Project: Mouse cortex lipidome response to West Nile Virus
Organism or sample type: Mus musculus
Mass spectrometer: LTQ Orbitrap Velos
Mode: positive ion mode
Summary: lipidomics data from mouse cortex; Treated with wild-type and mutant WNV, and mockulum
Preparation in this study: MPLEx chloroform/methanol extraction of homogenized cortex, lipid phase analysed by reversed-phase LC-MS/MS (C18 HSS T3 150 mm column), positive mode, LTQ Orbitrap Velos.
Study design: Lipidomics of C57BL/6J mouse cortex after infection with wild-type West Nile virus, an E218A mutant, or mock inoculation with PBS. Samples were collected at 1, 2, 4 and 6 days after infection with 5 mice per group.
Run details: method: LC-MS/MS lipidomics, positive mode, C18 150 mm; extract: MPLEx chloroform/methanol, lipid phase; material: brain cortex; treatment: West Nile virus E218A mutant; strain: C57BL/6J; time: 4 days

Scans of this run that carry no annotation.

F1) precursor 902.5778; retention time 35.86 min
501.3772 10
525.2028 12
549.3624 10
618.1959 18
643.5128 11
765.4314 12
815.5487 100
816.4822 22
817.3940 9
842.4017 15
857.5547 12
863.6705 9
884.6425 15
902.5750 72

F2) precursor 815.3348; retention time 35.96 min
321.2114 30
431.2379 12
465.3553 99
502.8374 25
509.3852 32
549.3551 36
598.2751 9
603.1860 13
620.2883 17
635.5728 6
686.3763 35
772.5577 100
797.7467 36
798.6755 36

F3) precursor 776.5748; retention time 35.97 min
356.2711 3
491.4538 3
515.4467 7
592.4449 6
643.3303 97
644.4450 15
646.4884 16
653.6307 25
654.7919 21
669.4703 9
718.1936 27
758.6688 100

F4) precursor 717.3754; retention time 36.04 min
437.2532 21
449.0766 20
516.5286 36
522.1817 26
569.9219 21
621.2051 29
659.5007 57
661.3112 19
672.1422 19
681.8619 64
690.0188 17
698.5245 100
700.5192 22
702.7167 21

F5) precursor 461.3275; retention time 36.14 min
206.0823 6
207.9966 8
322.2572 36
360.1803 8
378.2134 25
443.3325 75
444.2851 100
445.2568 5

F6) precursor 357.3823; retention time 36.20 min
132.9727 20
135.0819 17
143.0005 18
245.0508 100
252.1918 22
257.2634 29
269.2621 35
275.3062 15
283.2318 40
301.2548 21
315.1810 31
321.1468 24
339.3399 80
340.1899 17

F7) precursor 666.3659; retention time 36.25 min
215.1426 3
223.0515 5
271.2051 7
279.1140 10
335.1763 10
433.1530 6
453.1218 8
509.1846 41
565.2464 12
621.3095 100

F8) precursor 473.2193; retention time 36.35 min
117.0096 11
147.0201 16
165.0307 12
178.0413 7
204.0565 6
229.0016 7
233.0833 29
305.0327 6
361.0949 16
361.1909 16
417.1579 64
417.2483 8
455.3173 44
473.2204 100

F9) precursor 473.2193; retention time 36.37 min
417.1798 100
455.3148 50
456.3384 3

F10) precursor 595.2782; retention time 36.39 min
239.1387 30
321.9653 24
537.5232 3
539.1287 26
576.5564 5
578.1223 100

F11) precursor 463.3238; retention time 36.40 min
208.0242 7
210.0835 6
322.3148 28
323.3208 11
361.2526 3
362.2502 7
379.2824 9
380.2735 20
444.3523 30
445.3521 100
446.3011 76
447.0616 5

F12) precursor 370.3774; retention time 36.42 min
195.0093 20
295.0881 30
296.1338 16
307.2191 14
309.1267 14
310.3562 19
312.0551 16
325.2965 83
327.1820 14
328.0617 30
329.1073 74
334.3432 14
352.2787 100
353.2315 55
